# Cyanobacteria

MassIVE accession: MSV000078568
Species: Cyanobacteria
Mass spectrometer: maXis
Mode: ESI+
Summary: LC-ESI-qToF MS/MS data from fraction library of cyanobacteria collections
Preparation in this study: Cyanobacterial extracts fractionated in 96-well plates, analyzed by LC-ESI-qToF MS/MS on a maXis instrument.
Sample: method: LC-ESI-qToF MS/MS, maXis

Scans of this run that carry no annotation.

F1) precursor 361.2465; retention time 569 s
(104.9672,18),(122.9819,9),(133.1060,7),(139.0534,6),(149.0269,20),(158.9616,12),(213.1730,8),(226.9591,8),(236.8712,7),(272.2668,11),(291.0821,9),(293.2149,9),(301.1328,6),(358.3543,6),(359.2251,11),(361.2434,100)

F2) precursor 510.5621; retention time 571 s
(173.1567,8),(211.7544,10),(226.9463,8),(249.0771,9),(254.2737,12),(255.2871,12),(256.2578,16),(258.2774,8),(268.2949,8),(282.3130,15),(283.3103,10),(284.2964,14),(287.3220,9),(288.9198,10),(320.8434,8),(363.9327,8),(492.5508,9),(493.3888,11),(493.5303,9),(507.3315,15),(508.5768,85),(510.5590,100)

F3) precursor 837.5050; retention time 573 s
(97.1056,7),(166.2069,7),(210.1098,7),(216.9260,7),(226.8384,9),(226.9518,15),(227.1998,10),(252.1172,7),(313.2743,8),(327.2344,8),(341.2744,7),(359.0478,8),(362.9266,12),(402.8125,7),(423.1866,7),(423.2344,36),(424.2351,16),(566.9078,10),(742.2237,7),(806.4686,10),(834.0522,7),(837.4926,100)

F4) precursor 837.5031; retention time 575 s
(159.0329,6),(175.1185,6),(203.1841,6),(226.9505,14),(277.1784,6),(334.2923,5),(369.1183,6),(391.2089,5),(423.2383,14),(424.2379,8),(487.2372,5),(564.7163,5),(566.8923,10),(567.8609,6),(634.8622,8),(635.8694,6),(702.8694,8),(710.8238,6),(833.6273,6),(835.4210,7),(835.5616,9),(837.4959,100)

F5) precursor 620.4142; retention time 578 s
(226.9484,13),(227.0183,10),(277.1552,8),(288.0140,9),(309.1807,10),(351.2321,8),(386.3719,9),(389.0169,8),(398.2522,10),(405.9261,8),(430.9102,9),(437.4205,8),(522.5862,14),(525.7437,11),(536.2914,9),(548.4388,9),(556.4046,8),(576.8976,8),(617.9265,11),(618.3372,9),(618.4467,10),(620.4099,100)

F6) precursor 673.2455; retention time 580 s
(95.0826,9),(135.0485,10),(158.9593,18),(208.1441,10),(262.1144,10),(269.1365,9),(485.1747,22),(486.1722,10),(491.2111,12),(519.2253,25),(524.2477,10),(526.1904,11),(535.1994,10),(549.2816,16),(555.2123,12),(560.2085,12),(572.2195,12),(573.1987,12),(593.2299,9),(669.9314,10),(670.9105,10),(673.2422,100)

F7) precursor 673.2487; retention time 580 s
(203.1245,7),(226.9504,7),(404.9033,8),(465.2284,6),(486.1855,8),(500.1889,11),(521.2300,8),(527.2063,8),(530.2206,7),(539.2106,10),(540.8869,8),(547.8751,7),(555.2064,9),(556.2235,10),(560.5999,7),(573.2267,8),(599.2047,7),(631.2659,7),(642.4201,12),(669.4665,9),(669.9731,10),(673.2430,100)

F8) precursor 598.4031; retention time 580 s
(158.9623,9),(201.1665,8),(237.2114,8),(243.1732,8),(255.9776,8),(270.2119,9),(313.1723,8),(325.1642,9),(405.1967,8),(461.2663,8),(472.2256,8),(493.2652,8),(531.2659,8),(554.0506,9),(559.0696,9),(565.2556,10),(567.6286,9),(592.2419,8),(595.7292,8),(595.9113,9),(596.4219,17),(598.3959,100)

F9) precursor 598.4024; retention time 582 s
(221.0818,5),(226.9616,4),(244.1707,5),(284.2339,4),(319.1990,5),(427.1718,5),(430.9099,5),(493.2523,4),(517.2683,4),(547.2469,5),(549.2460,6),(549.3299,4),(579.4200,4),(580.6279,4),(587.4125,8),(587.7613,4),(595.8609,5),(595.9110,5),(596.3468,4),(596.4297,7),(596.5704,6),(598.3936,100)

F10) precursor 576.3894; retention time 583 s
(119.0841,6),(226.9469,9),(263.1210,6),(355.1783,5),(392.2702,6),(417.6701,5),(428.7196,6),(438.7830,5),(439.2720,6),(450.2693,7),(465.2673,6),(488.7190,5),(533.3370,5),(535.2645,5),(565.4073,6),(565.8844,6),(573.3663,5),(573.3996,5),(573.9139,8),(574.2792,9),(574.4080,17),(576.3845,100)

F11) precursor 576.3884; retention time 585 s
(131.0864,3),(133.0808,3),(314.2440,4),(314.3428,4),(325.2863,4),(342.1908,4),(380.2938,3),(413.3093,3),(439.6546,3),(480.2255,3),(515.7620,5),(552.2114,3),(555.3492,3),(565.3951,5),(569.3181,3),(573.4039,5),(573.4401,5),(573.9003,8),(574.2814,14),(574.4075,6),(574.5773,3),(576.3837,100)

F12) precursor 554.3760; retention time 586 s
(226.9536,7),(264.1389,7),(284.3077,7),(285.0868,8),(298.1738,8),(340.3690,11),(367.2321,7),(367.2855,7),(463.5518,9),(481.7881,8),(493.5417,8),(519.3071,7),(524.3396,8),(534.8365,9),(535.3428,9),(547.3027,7),(550.6140,10),(551.3581,21),(552.0198,7),(552.3560,9),(552.3907,19),(554.3707,100)

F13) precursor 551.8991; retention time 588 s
(102.0644,55),(203.0340,56),(222.1425,62),(246.2337,60),(262.2473,98),(264.2684,54),(272.8718,55),(286.3113,48),(298.3458,54),(395.7229,53),(481.2643,79),(481.3428,60),(493.5500,48),(517.9295,52),(520.8367,49),(529.9005,49),(532.5086,72),(533.5136,100),(544.3830,89),(549.3627,67),(549.4286,53),(549.5959,51)

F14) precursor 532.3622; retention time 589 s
(155.9611,8),(165.7995,8),(232.1326,8),(276.1493,9),(320.8581,9),(363.7889,9),(391.1399,8),(434.2137,8),(436.2606,9),(447.2013,8),(447.2570,8),(461.3095,9),(464.8340,7),(507.2766,9),(508.2633,9),(525.2380,7),(525.3036,11),(529.3262,8),(529.3591,17),(530.3788,13),(530.5347,17),(532.3546,100)

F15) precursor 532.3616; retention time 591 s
(133.0831,5),(210.1129,7),(226.9537,5),(276.1557,5),(389.2213,6),(393.7496,5),(396.2375,7),(435.2550,5),(448.7564,6),(449.2878,6),(461.2402,11),(465.2097,5),(507.2726,13),(521.3680,9),(521.8589,5),(524.1983,5),(529.3323,7),(529.8753,7),(530.3745,13),(530.4171,5),(530.5219,31),(532.3555,100)

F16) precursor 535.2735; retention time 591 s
(90.9752,5),(151.1082,5),(334.8858,5),(392.4160,5),(405.2090,8),(411.1153,6),(419.1885,8),(423.3426,5),(433.2052,5),(434.2485,9),(435.2582,10),(436.2619,7),(447.2156,13),(490.2689,5),(505.2582,6),(506.2348,11),(507.2717,24),(532.3571,48),(532.8562,26),(533.3590,37),(533.5735,5),(535.2681,100)

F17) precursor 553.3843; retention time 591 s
(174.9896,6),(214.0428,6),(242.2370,6),(251.0694,6),(262.2665,6),(271.2885,6),(340.3452,10),(363.2196,7),(410.2804,6),(448.1537,6),(492.5434,10),(509.9751,6),(515.3102,6),(527.9853,6),(529.4833,6),(532.5027,11),(533.5092,6),(550.6240,17),(551.2677,7),(551.3426,9),(551.6154,11),(553.3792,100)

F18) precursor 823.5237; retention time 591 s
(147.0408,5),(285.2615,5),(349.1927,5),(350.1851,4),(428.2088,6),(474.1479,7),(497.3038,9),(523.5879,5),(549.2178,5),(567.2759,14),(568.2821,9),(672.3038,5),(736.3912,5),(752.8893,5),(753.5575,7),(785.4017,5),(786.5343,5),(793.7787,6),(810.8701,5),(820.5113,6),(821.5967,5),(823.5182,100)

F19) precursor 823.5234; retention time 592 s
(164.9192,5),(226.9412,5),(239.2451,5),(249.1906,6),(254.0552,5),(305.1387,5),(314.2831,5),(319.2205,5),(349.1967,8),(365.1948,5),(452.1104,5),(491.2391,6),(513.2390,6),(567.2722,20),(568.2867,10),(615.1799,5),(662.4538,8),(693.3758,5),(819.4895,5),(820.9324,5),(821.5596,6),(823.5180,100)

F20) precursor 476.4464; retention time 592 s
(95.0847,8),(256.2964,6),(257.1383,8),(258.8708,5),(301.6688,8),(308.1008,9),(344.8985,6),(345.3274,7),(431.7043,7),(442.1371,8),(445.3064,6),(473.8190,6),(474.3431,5),(474.4907,5),(474.8072,6),(476.4426,100)

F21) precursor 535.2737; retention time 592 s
(281.2558,7),(345.2498,8),(374.8262,7),(384.1967,7),(433.2067,10),(435.2477,10),(448.2141,7),(461.2583,7),(466.7197,7),(486.3772,13),(493.3233,8),(506.2283,9),(507.2767,17),(508.2723,10),(508.4755,7),(518.6953,7),(532.3591,42),(532.8572,25),(533.2493,16),(533.3544,24),(533.4301,12),(535.2689,100)

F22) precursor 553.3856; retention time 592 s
(171.0448,8),(181.1185,8),(185.1366,10),(211.0401,8),(242.2806,7),(255.1698,8),(260.1436,9),(262.2567,9),(264.2620,10),(286.2440,7),(294.9388,8),(340.3484,10),(410.2726,9),(467.2099,9),(492.5487,19),(493.5471,10),(527.9767,8),(533.5020,9),(550.6298,27),(551.3299,10),(551.3791,14),(553.3825,100)

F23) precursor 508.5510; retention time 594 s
(166.0952,11),(167.9953,7),(178.1208,8),(188.1001,7),(211.0577,7),(228.9902,7),(254.1412,7),(256.2628,20),(282.3108,7),(283.3236,12),(284.2923,12),(286.3083,11),(326.3611,7),(362.0871,9),(375.2275,8),(380.4188,12),(437.7339,7),(451.2819,8),(467.9765,7),(492.5486,13),(501.3615,7),(508.5447,100)

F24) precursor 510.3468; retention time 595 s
(173.1518,7),(191.1061,5),(197.0808,5),(240.2714,6),(242.2869,6),(248.8484,5),(252.8640,5),(282.3166,5),(283.7278,5),(293.1030,5),(296.3419,6),(336.7534,5),(445.3738,5),(492.5528,18),(493.5599,5),(498.2910,7),(499.8639,5),(507.0363,5),(507.4890,5),(508.5455,77),(508.5779,100),(510.3419,63)

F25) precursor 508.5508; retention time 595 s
(210.0237,6),(232.1267,8),(243.1457,6),(254.2814,14),(256.2646,9),(257.2560,6),(258.2869,6),(261.1333,7),(276.1514,7),(282.3184,8),(284.3357,6),(314.0257,7),(330.3240,6),(336.6658,6),(374.0138,7),(379.1541,6),(389.1943,6),(492.5447,9),(499.3578,12),(505.3257,7),(506.5753,6),(508.5463,100)

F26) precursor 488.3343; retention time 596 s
(144.0470,8),(144.0757,5),(216.9176,5),(226.9452,4),(248.0735,5),(288.9305,5),(310.2039,6),(320.1350,5),(351.1991,6),(353.0627,5),(413.0184,6),(422.9582,6),(472.3127,5),(477.8398,6),(478.3350,10),(485.3420,10),(485.3815,5),(486.0876,5),(486.5045,6),(488.3298,100)

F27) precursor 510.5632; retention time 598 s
(142.9861,6),(200.8169,5),(254.2812,11),(256.2580,11),(257.2596,5),(258.2775,5),(270.3137,5),(284.2962,9),(285.2987,13),(298.3076,5),(306.8202,6),(306.9004,5),(310.3441,6),(318.2151,6),(490.9835,5),(492.4707,6),(495.7487,6),(499.8604,6),(508.3235,9),(508.5445,82),(508.5751,100),(510.5606,89)

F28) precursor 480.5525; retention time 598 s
(135.1136,4),(149.1333,5),(228.2317,4),(228.2649,3),(231.1544,5),(254.2838,10),(256.2901,4),(258.2789,5),(266.1093,5),(277.1523,4),(279.9790,4),(283.2620,5),(311.7305,5),(425.2821,6),(442.3214,5),(477.4447,6),(477.4997,6),(478.5309,5),(480.5493,100)

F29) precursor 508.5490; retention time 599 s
(103.0964,4),(131.0911,4),(188.0998,4),(195.1411,4),(256.2647,7),(256.3015,6),(271.3171,6),(282.3191,4),(284.2879,7),(289.0862,4),(296.8903,4),(306.8899,9),(371.1590,6),(440.9372,5),(446.2520,4),(449.7989,4),(469.2212,5),(482.4091,4),(492.5385,5),(505.3572,4),(506.5714,5),(508.5463,100)

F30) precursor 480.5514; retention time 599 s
(232.1146,7),(254.2844,14),(256.2775,5),(265.1752,6),(270.3203,6),(282.3116,6),(295.1133,6),(300.0534,6),(317.1829,6),(338.3843,7),(393.8054,5),(411.8990,6),(436.9595,5),(437.2757,7),(441.3276,11),(454.9120,8),(459.2689,7),(464.5169,9),(477.3042,7),(477.4468,8),(478.4450,6),(480.5497,100)

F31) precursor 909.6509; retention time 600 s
(174.1090,10),(203.0001,11),(210.0122,9),(227.9493,11),(301.1645,9),(313.2867,9),(407.3676,9),(423.2449,10),(430.9151,14),(462.2592,8),(466.5478,8),(546.7355,9),(555.4850,9),(634.8730,14),(813.3893,10),(838.6366,9),(876.4911,9),(890.5640,9),(906.5479,9),(907.5675,18),(907.6171,11),(909.6461,100)

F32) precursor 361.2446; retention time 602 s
(104.9678,6),(122.9767,4),(158.9609,29),(163.0740,6),(164.9523,6),(206.1281,6),(207.0950,4),(223.8036,6),(226.9505,26),(227.9551,5),(241.1883,7),(256.2167,7),(264.1163,5),(286.0857,5),(286.3113,7),(297.7170,5),(315.8443,5),(321.2575,5),(330.2116,5),(357.7221,8),(359.1833,7),(361.2435,100)

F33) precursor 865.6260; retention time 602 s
(158.9703,10),(226.9493,8),(294.9319,7),(311.2035,6),(317.1012,7),(325.1573,7),(327.8723,8),(352.7971,7),(357.1502,7),(361.2766,7),(382.1591,7),(472.9139,8),(522.9144,7),(534.2798,7),(589.2677,7),(635.8700,7),(708.2959,8),(737.4341,7),(821.5538,7),(825.5173,7),(863.6002,7),(865.6199,100)

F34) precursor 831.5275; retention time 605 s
(201.9579,10),(226.9510,36),(313.2631,11),(315.1027,17),(343.0863,11),(355.1373,10),(371.1595,10),(497.3101,27),(498.3128,24),(566.3405,12),(569.3131,13),(612.2903,14),(703.4429,25),(743.4725,12),(783.4738,11),(785.4780,48),(786.4800,40),(806.9031,10),(813.4994,16),(815.5245,10),(829.4439,17),(831.5220,100)

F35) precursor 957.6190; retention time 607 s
(216.1326,6),(226.9485,10),(243.9343,4),(299.1987,5),(305.2393,5),(314.2712,8),(315.2821,6),(455.0090,5),(455.3105,5),(524.8227,5),(539.3054,5),(564.5038,5),(566.8968,4),(657.3409,4),(659.3601,8),(699.3550,5),(701.3761,7),(771.8409,5),(796.5532,5),(824.5737,5),(955.5846,7),(957.6071,100)

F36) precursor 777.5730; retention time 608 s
(277.1721,5),(282.7898,6),(313.2661,6),(321.2254,6),(339.2669,6),(413.2670,10),(427.0320,6),(461.2582,6),(467.3131,6),(483.2545,7),(497.2961,5),(523.5960,5),(535.2998,8),(537.2419,6),(545.1819,5),(567.8853,6),(613.4921,12),(695.5837,5),(763.5005,10),(773.6353,13),(774.4476,7),(777.5701,100)

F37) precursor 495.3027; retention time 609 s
(167.0576,2),(183.0413,2),(200.9947,2),(226.9495,4),(253.0792,2),(268.2921,2),(271.0111,2),(278.9909,2),(312.3316,2),(344.0823,2),(359.1466,2),(360.6568,2),(361.9202,2),(362.9372,2),(385.1726,2),(397.1535,2),(411.8948,2),(453.7901,2),(460.2972,2),(488.2577,2),(493.2925,2),(495.2981,100)

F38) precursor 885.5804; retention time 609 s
(293.2086,6),(373.2444,6),(413.2651,45),(413.8520,4),(414.2671,14),(469.4669,4),(494.5629,37),(495.2987,100),(495.5660,10),(496.3031,41),(497.3033,10),(522.5970,5),(523.6066,4),(653.4238,5),(690.3347,5),(815.5162,7),(881.5873,4),(881.6229,4),(882.6431,4),(883.5777,4),(883.6938,4),(885.5744,12)

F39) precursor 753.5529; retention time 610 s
(148.1192,6),(177.1101,8),(226.9498,15),(232.1358,6),(243.1767,7),(245.2386,6),(313.2725,9),(327.1306,7),(329.2505,6),(361.2806,6),(383.2027,8),(400.1894,8),(413.2680,10),(494.5768,6),(610.9571,6),(620.8647,6),(686.7419,7),(709.3772,9),(750.5820,8),(751.4137,9),(751.5432,9),(753.5482,100)

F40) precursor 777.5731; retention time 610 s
(186.1290,10),(187.1704,8),(222.9174,9),(226.9528,11),(268.9608,8),(309.1354,10),(313.2667,13),(335.2505,8),(387.1945,11),(397.2487,9),(424.8841,8),(466.5221,8),(475.3148,8),(602.3350,9),(613.5128,10),(614.4843,9),(705.4602,8),(736.5432,8),(763.5002,11),(763.7355,9),(773.5103,8),(777.5670,100)

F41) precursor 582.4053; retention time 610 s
(123.9409,7),(158.9737,8),(191.9075,7),(226.9498,7),(236.2350,8),(242.9130,6),(395.1848,6),(413.2693,6),(414.2651,6),(435.3094,7),(444.8783,8),(446.8912,6),(482.5249,13),(495.2171,7),(507.5113,7),(520.6064,7),(537.5697,7),(571.2197,6),(580.3597,7),(580.5276,6),(580.6350,9),(582.4014,100)

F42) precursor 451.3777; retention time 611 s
(178.9850,4),(205.1551,5),(221.1176,5),(226.8179,6),(244.9396,5),(282.2782,4),(301.1438,6),(367.7094,6),(371.1597,5),(377.1070,4),(383.2769,4),(384.2086,5),(411.2046,4),(413.2660,16),(414.2692,4),(415.2623,4),(420.6532,5),(449.3601,4),(451.3726,100)

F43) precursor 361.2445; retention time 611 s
(122.9813,10),(126.0614,8),(158.9625,30),(226.9571,30),(241.0340,8),(294.2182,11),(320.7621,11),(325.7392,11),(359.2161,9),(359.2938,12),(361.2433,100)

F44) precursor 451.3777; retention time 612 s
(128.9806,5),(178.9939,10),(257.7226,6),(270.3238,7),(304.0308,7),(316.6655,6),(323.2260,6),(371.1710,8),(383.0779,6),(385.1848,7),(406.2234,9),(413.2599,14),(414.2650,9),(436.4727,7),(451.3740,100)

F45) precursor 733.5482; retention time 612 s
(89.0776,5),(150.1265,5),(158.9578,6),(226.9515,12),(228.9207,7),(231.1483,8),(313.2723,10),(313.3347,7),(331.2759,10),(331.3193,6),(383.2143,5),(413.2812,6),(415.3147,7),(431.9111,6),(434.3050,6),(522.5989,8),(526.8996,6),(563.2661,6),(579.5496,6),(729.3878,6),(730.8612,5),(733.5439,100)

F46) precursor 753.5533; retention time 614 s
(147.1107,4),(298.2665,3),(318.2751,3),(393.2917,3),(402.2977,4),(423.2824,4),(424.2808,4),(441.2793,3),(442.8736,4),(476.4734,3),(497.2958,5),(533.8289,4),(535.3381,4),(617.2295,3),(620.3731,4),(634.8814,4),(692.4742,4),(698.5256,4),(734.8690,3),(751.5258,5),(751.5925,5),(753.5457,100)

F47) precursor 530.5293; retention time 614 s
(137.1358,9),(177.1099,7),(202.9743,7),(226.9510,8),(243.9374,7),(253.1613,6),(280.2318,10),(292.0950,8),(363.3258,7),(417.9385,7),(498.3037,6),(519.2117,10),(520.2371,6),(527.2736,5),(528.3345,7),(528.3739,7),(530.5237,100)

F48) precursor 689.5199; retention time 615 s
(185.1337,7),(208.1989,8),(226.9464,7),(240.2309,6),(254.9979,7),(294.9316,7),(314.2757,7),(348.2214,6),(450.3428,6),(535.2605,6),(552.7445,7),(553.7884,6),(604.3776,6),(607.4049,7),(613.1176,7),(641.8050,6),(644.5506,7),(652.9549,7),(668.5334,7),(685.4586,6),(686.4276,7),(689.5145,100)

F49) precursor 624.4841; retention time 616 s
(158.9577,9),(169.1991,10),(202.0821,9),(328.0270,11),(380.1927,12),(424.0511,11),(474.3731,10),(502.2286,20),(507.3089,10),(513.2249,10),(536.2427,17),(547.2605,11),(549.2456,11),(554.7020,10),(588.5428,10),(593.3419,10),(613.2591,10),(620.2540,15),(621.2975,10),(622.2625,14),(622.7699,11),(624.4778,100)

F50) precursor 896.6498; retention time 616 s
(203.0621,10),(226.9524,20),(241.0676,10),(250.1053,11),(274.0925,13),(362.9279,9),(500.3190,100),(501.3170,31),(505.4056,10),(550.4122,10),(566.8798,9),(616.3743,10),(682.4508,12),(724.4952,10),(725.5043,12),(762.4983,18),(763.5351,21),(794.5472,9),(875.5475,31),(876.5510,17),(878.6393,17),(896.6391,95)

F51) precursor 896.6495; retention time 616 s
(226.9520,8),(430.9148,6),(461.2795,9),(500.3189,49),(501.3215,14),(514.3080,6),(570.3388,6),(592.4777,5),(668.4352,7),(682.4436,8),(688.5966,7),(724.4984,13),(754.5057,11),(763.5090,6),(794.5399,10),(795.5491,8),(861.4877,6),(876.5411,11),(877.5546,9),(879.6169,8),(893.5491,7),(896.6446,100)

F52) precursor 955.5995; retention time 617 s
(115.1131,7),(158.9653,5),(159.1159,6),(235.1563,8),(255.9843,6),(259.1686,6),(312.1732,7),(480.5450,6),(481.5471,7),(494.5705,8),(537.3618,6),(570.9102,7),(584.3167,6),(659.3622,8),(699.3652,8),(754.5559,9),(793.5314,9),(815.5696,6),(919.0511,6),(929.2574,6),(953.6541,6),(955.5945,100)

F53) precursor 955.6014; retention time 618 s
(226.9553,3),(230.1450,3),(242.9358,3),(265.9633,3),(281.0591,3),(345.1613,3),(362.9433,3),(381.3546,3),(478.3005,3),(481.3517,4),(493.5675,3),(537.3346,3),(538.2992,4),(659.3559,7),(699.3530,10),(700.3637,8),(753.5512,4),(754.5951,5),(819.4169,3),(845.8434,3),(896.6418,4),(955.5969,100)

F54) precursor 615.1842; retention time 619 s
(277.1310,10),(461.2400,13),(500.7392,10),(505.2669,16),(519.2363,15),(530.2857,10),(534.2569,16),(535.2698,11),(570.8854,10),(582.4127,18),(585.1805,12),(586.1370,11),(587.1949,20),(590.3604,10),(605.7737,12),(611.4172,14),(611.9451,10),(612.9269,10),(613.1785,100),(613.3381,25),(613.4362,23),(615.1802,95)

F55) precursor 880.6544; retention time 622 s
(157.1015,8),(177.0730,8),(226.9499,13),(228.1596,13),(230.9970,13),(284.3017,10),(316.1204,9),(336.9360,10),(377.3078,9),(472.8924,9),(480.5513,9),(497.3185,9),(530.3084,11),(533.2364,9),(550.7585,11),(583.2783,10),(609.7278,9),(615.2490,11),(637.7435,8),(796.9617,9),(811.5429,10),(880.6461,100)

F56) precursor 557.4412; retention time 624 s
(107.9659,5),(141.0697,5),(195.0604,5),(216.9290,4),(218.9212,4),(270.3104,4),(312.2894,5),(313.2714,5),(322.3286,5),(340.3577,5),(360.3355,5),(366.6567,5),(371.1672,5),(383.3390,5),(431.0431,5),(477.0171,5),(510.5605,5),(537.6019,5),(554.3828,5),(554.5821,10),(554.8668,5),(557.4393,100)

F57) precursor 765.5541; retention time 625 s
(113.0892,7),(123.1135,8),(158.9601,7),(185.0361,8),(226.9527,20),(247.2431,6),(263.1208,8),(418.2190,8),(449.2284,6),(474.3686,9),(482.3383,7),(485.3018,9),(497.3011,14),(509.3116,10),(523.3179,13),(566.8906,10),(573.4088,6),(591.4920,9),(619.2431,7),(629.3621,7),(700.9310,9),(765.5477,100)

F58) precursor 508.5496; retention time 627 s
(111.1212,3),(226.9508,5),(254.2813,5),(256.2609,5),(257.2603,4),(257.3103,3),(270.3199,5),(284.3010,8),(286.3085,3),(292.8266,3),(306.0882,3),(306.8930,5),(320.8650,3),(374.8802,3),(414.1794,3),(414.7872,3),(463.1146,3),(491.4435,3),(492.5429,7),(506.5203,4),(506.5606,4),(508.5457,100)

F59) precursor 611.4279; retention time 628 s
(214.1507,6),(226.9537,6),(337.8534,6),(345.1461,6),(345.2352,7),(353.2757,7),(408.2354,8),(485.3725,7),(531.2849,6),(532.2394,6),(543.0186,6),(564.2393,6),(567.4300,6),(572.5090,6),(600.2411,7),(607.7880,6),(608.7108,6),(608.9430,12),(609.0791,7),(609.3591,9),(609.5088,11),(611.4210,100)

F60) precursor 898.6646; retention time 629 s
(226.9468,17),(294.9466,8),(390.3490,8),(488.9037,7),(495.8501,8),(502.3326,93),(503.3362,30),(504.3351,15),(558.3269,8),(566.8877,8),(670.4397,9),(726.5164,19),(727.5270,8),(756.5050,9),(765.5438,8),(766.5556,13),(861.4912,11),(880.6442,9),(881.6335,10),(896.5951,7),(896.6343,7),(898.6574,100)
